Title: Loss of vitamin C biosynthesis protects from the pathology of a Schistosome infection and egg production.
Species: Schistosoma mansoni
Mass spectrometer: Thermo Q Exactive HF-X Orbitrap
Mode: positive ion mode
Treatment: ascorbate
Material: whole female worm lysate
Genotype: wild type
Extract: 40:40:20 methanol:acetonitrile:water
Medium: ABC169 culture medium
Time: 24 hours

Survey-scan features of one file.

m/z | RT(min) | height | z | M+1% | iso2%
427.049 | 8.07 | 2.2e5 | - | - | -
184.732 | 8.07 | 2.1e5 | - | - | -
284.031 | 8.07 | 1.8e5 | - | - | -
113.107 | 8.07 | 1.6e5 | - | - | -
372.100 | 8.07 | 1.5e5 | - | - | -
806.568 | 8.07 | 1.2e5 | - | - | -
157.097 | 8.07 | 1.2e5 | - | - | -
531.135 | 8.09 | 1.6e6 | - | - | -
159.076 | 8.09 | 1.4e6 | - | - | -
206.055 | 8.09 | 1.3e6 | - | - | -
125.000 | 8.09 | 1.1e6 | - | - | -
201.087 | 8.09 | 4.5e5 | - | - | -
553.117 | 8.09 | 3.7e5 | - | - | -
782.567 | 8.09 | 2.7e5 | - | - | -
340.027 | 8.09 | 2.5e5 | - | - | -
392.033 | 8.09 | 1.9e5 | - | - | -
166.026 | 8.09 | 1.7e5 | - | - | -
452.043 | 8.09 | 1.7e5 | - | - | -
118.079 | 8.09 | 1.3e5 | - | - | -
559.156 | 8.11 | 1.5e6 | 1 | 15 | -
314.074 | 8.11 | 8.5e5 | - | - | -
386.025 | 8.11 | 8.2e5 | - | - | -
98.984 | 8.11 | 4.5e5 | - | - | -
202.070 | 8.11 | 3.9e5 | - | - | -
185.070 | 8.11 | 3.7e5 | - | - | -
591.101 | 8.11 | 2.8e5 | - | - | -
387.197 | 8.11 | 2.6e5 | - | - | -
111.091 | 8.11 | 2.0e5 | - | - | -
173.092 | 8.11 | 2.0e5 | - | - | -
119.035 | 8.11 | 1.9e5 | - | - | -
87.017 | 8.11 | 1.7e5 | - | - | -
169.133 | 8.11 | 1.5e5 | - | - | -
548.170 | 8.11 | 1.3e5 | - | - | -
77.818 | 8.11 | 1.1e5 | - | - | -
94.045 | 8.11 | 1.1e5 | - | - | -
121.064 | 8.11 | 1.0e5 | - | - | -
369.122 | 8.11 | 1.0e5 | - | - | -
116.048 | 8.11 | 1.0e5 | - | - | -
77.874 | 8.11 | 8.5e4 | - | - | -
86.096 | 8.13 | 2.1e6 | - | - | -
246.156 | 8.13 | 1.9e6 | 1 | 11 | -
426.046 | 8.13 | 1.6e6 | - | - | -
70.065 | 8.13 | 7.1e5 | - | - | -
308.080 | 8.13 | 5.5e5 | - | - | -
695.131 | 8.13 | 4.9e5 | - | - | -
717.113 | 8.13 | 4.0e5 | - | - | -
87.016 | 8.13 | 3.3e5 | - | - | -
156.065 | 8.13 | 2.6e5 | - | - | -
163.061 | 8.13 | 2.6e5 | - | - | -
420.161 | 8.13 | 2.5e5 | - | - | -
263.049 | 8.13 | 2.3e5 | - | - | -
359.192 | 8.13 | 2.1e5 | - | - | -
810.131 | 8.13 | 1.2e5 | - | - | -
193.133 | 8.13 | 9.2e4 | - | - | -
366.108 | 8.14 | 8.0e5 | - | - | -
349.066 | 8.14 | 4.9e5 | - | - | -
309.128 | 8.14 | 3.5e5 | - | - | -
408.007 | 8.14 | 2.0e5 | - | - | -
103.058 | 8.14 | 1.4e5 | - | - | -
100.112 | 8.14 | 1.1e5 | - | - | -
331.110 | 8.16 | 3.1e5 | - | - | -
162.021 | 8.16 | 2.7e5 | - | - | -
315.078 | 8.16 | 2.3e5 | - | - | -
290.079 | 8.16 | 2.2e5 | - | - | -
712.166 | 8.16 | 2.0e5 | - | - | -
142.032 | 8.16 | 1.4e5 | - | - | -
464.122 | 8.16 | 1.2e5 | - | - | -
77.022 | 8.16 | 1.2e5 | - | - | -
295.102 | 8.16 | 1.1e5 | - | - | -
213.123 | 8.16 | 1.0e5 | - | - | -
179.048 | 8.18 | 8.2e5 | - | - | -
291.064 | 8.18 | 3.5e5 | - | - | -
233.058 | 8.18 | 3.3e5 | - | - | -
347.084 | 8.18 | 2.4e5 | - | - | -
77.021 | 8.18 | 2.4e5 | - | - | -
76.021 | 8.18 | 2.0e5 | - | - | -
176.139 | 8.18 | 2.0e5 | - | - | -
406.129 | 8.18 | 1.9e5 | - | - | -
137.065 | 8.18 | 1.9e5 | - | - | -
372.150 | 8.18 | 1.5e5 | - | - | -
504.178 | 8.18 | 1.4e5 | - | - | -
72.044 | 8.18 | 9.7e4 | - | - | -
117.102 | 8.18 | 7.8e4 | - | - | -
248.160 | 8.20 | 1.4e6 | - | - | -
306.128 | 8.20 | 7.8e5 | - | - | -
425.042 | 8.20 | 4.6e5 | - | - | -
472.250 | 8.20 | 4.1e5 | - | - | -
707.219 | 8.20 | 3.9e5 | 1 | 45 | -
331.095 | 8.20 | 3.8e5 | - | - | -
100.021 | 8.20 | 3.7e5 | - | - | -
342.139 | 8.20 | 2.8e5 | - | - | -
147.113 | 8.20 | 2.5e5 | - | - | -
130.022 | 8.20 | 1.8e5 | - | - | -
245.058 | 8.20 | 1.7e5 | - | - | -
145.049 | 8.20 | 1.6e5 | - | - | -
129.102 | 8.20 | 1.4e5 | - | - | -
244.128 | 8.20 | 1.3e5 | - | - | -
699.118 | 8.20 | 1.2e5 | - | - | -
513.138 | 8.20 | 1.0e5 | - | - | -
257.053 | 8.20 | 9.7e4 | - | - | -
140.002 | 8.20 | 8.9e4 | - | - | -
244.165 | 8.22 | 8.7e5 | 1 | 14 | -
352.054 | 8.22 | 4.6e5 | - | - | -
446.119 | 8.22 | 2.9e5 | - | - | -
328.111 | 8.22 | 2.9e5 | - | - | -
490.175 | 8.22 | 2.9e5 | - | - | -
423.163 | 8.22 | 2.8e5 | - | - | -
335.063 | 8.22 | 2.8e5 | - | - | -
307.992 | 8.22 | 2.5e5 | - | - | -
81.045 | 8.22 | 2.3e5 | - | - | -
715.206 | 8.22 | 2.2e5 | - | - | -
368.028 | 8.22 | 2.1e5 | - | - | -
391.192 | 8.22 | 1.9e5 | - | - | -
576.192 | 8.22 | 1.8e5 | - | - | -
344.085 | 8.22 | 1.7e5 | - | - | -
383.217 | 8.22 | 1.1e5 | - | - | -
145.097 | 8.22 | 1.0e5 | - | - | -
249.107 | 8.24 | 7.6e5 | - | - | -
171.076 | 8.24 | 6.4e5 | - | - | -
308.099 | 8.24 | 4.8e5 | - | - | -
412.111 | 8.24 | 3.5e5 | - | - | -
131.034 | 8.24 | 2.9e5 | - | - | -
149.057 | 8.24 | 2.6e5 | - | - | -
329.192 | 8.24 | 2.6e5 | - | - | -
301.186 | 8.24 | 2.2e5 | - | - | -
82.065 | 8.24 | 2.2e5 | - | - | -
519.177 | 8.24 | 2.1e5 | - | - | -
367.109 | 8.24 | 1.4e5 | - | - | -
308.058 | 8.24 | 1.2e5 | - | - | -
808.583 | 8.24 | 1.0e5 | - | - | -
70.065 | 8.26 | 6.3e5 | - | - | -
212.087 | 8.26 | 2.5e5 | - | - | -
473.234 | 8.26 | 1.6e5 | - | - | -
374.035 | 8.26 | 1.5e5 | - | - | -
107.060 | 8.26 | 1.2e5 | - | - | -
274.102 | 8.26 | 1.1e5 | - | - | -
401.148 | 8.26 | 1.1e5 | - | - | -
390.009 | 8.26 | 9.9e4 | - | - | -
172.071 | 8.26 | 9.8e4 | - | - | -
148.051 | 8.28 | 3.5e5 | - | - | -
100.075 | 8.28 | 1.9e5 | - | - | -
148.079 | 8.28 | 1.4e5 | - | - | -
474.171 | 8.28 | 1.4e5 | - | - | -
112.075 | 8.28 | 1.1e5 | - | - | -
385.152 | 8.28 | 9.9e4 | - | - | -
77.806 | 8.28 | 8.5e4 | - | - | -
192.024 | 8.30 | 2.0e5 | - | - | -
251.096 | 8.30 | 1.7e5 | - | - | -
111.044 | 8.30 | 1.1e5 | - | - | -
345.105 | 8.30 | 9.3e4 | - | - | -
707.824 | 8.32 | 1.7e5 | - | - | -
414.319 | 8.32 | 7.7e4 | - | - | -
239.095 | 8.32 | 6.7e4 | - | - | -
303.177 | 8.33 | 1.1e6 | 1 | 12 | -
298.096 | 8.33 | 7.5e5 | 1 | 10 | -
347.166 | 8.33 | 1.4e5 | - | - | -
213.159 | 8.33 | 9.5e4 | - | - | -
228.195 | 8.33 | 8.0e4 | - | - | -
99.785 | 8.33 | 6.9e4 | - | - | -
250.093 | 8.35 | 2.3e6 | - | - | -
372.186 | 8.35 | 1.2e5 | - | - | -
89.071 | 8.35 | 1.2e5 | - | - | -
172.152 | 8.35 | 8.3e4 | - | - | -
90.039 | 8.35 | 6.2e4 | - | - | -
262.150 | 8.37 | 1.2e6 | - | - | -
88.039 | 8.37 | 1.0e6 | - | - | -
72.081 | 8.37 | 6.7e5 | - | - | -
212.087 | 8.37 | 4.5e5 | - | - | -
91.094 | 8.37 | 4.1e5 | - | - | -
225.396 | 8.37 | 1.8e5 | - | - | -
72.081 | 8.37 | 1.7e5 | - | - | -
178.008 | 8.37 | 1.7e5 | - | - | -
212.152 | 8.37 | 1.3e5 | - | - | -
152.070 | 8.37 | 1.1e5 | - | - | -
370.294 | 8.37 | 8.2e4 | - | - | -
399.293 | 8.37 | 8.1e4 | - | - | -
145.133 | 8.37 | 7.9e4 | - | - | -
788.613 | 8.37 | 7.2e4 | - | - | -
638.211 | 8.39 | 2.4e5 | - | - | -
259.113 | 8.39 | 1.6e5 | - | - | -
144.983 | 8.39 | 1.6e5 | - | - | -
193.982 | 8.39 | 1.4e5 | - | - | -
168.068 | 8.39 | 1.1e5 | - | - | -
182.081 | 8.39 | 1.1e5 | - | - | -
78.956 | 8.39 | 9.2e4 | - | - | -
105.074 | 8.39 | 8.8e4 | - | - | -
378.070 | 8.39 | 8.8e4 | - | - | -
264.039 | 8.39 | 6.4e4 | - | - | -
328.124 | 8.41 | 3.9e5 | - | - | -
511.095 | 8.41 | 3.8e5 | 1 | 20 | -
289.161 | 8.41 | 3.6e5 | - | - | -
273.118 | 8.41 | 2.0e5 | - | - | -
74.024 | 8.41 | 1.8e5 | - | - | -
527.069 | 8.41 | 1.1e5 | - | - | -
172.116 | 8.41 | 6.4e4 | - | - | -
399.166 | 8.41 | 6.3e4 | - | - | -
118.063 | 8.43 | 2.7e5 | - | - | -
152.047 | 8.43 | 1.5e5 | - | - | -
950.817 | 8.43 | 1.4e5 | - | - | -
918.922 | 8.43 | 1.4e5 | - | - | -
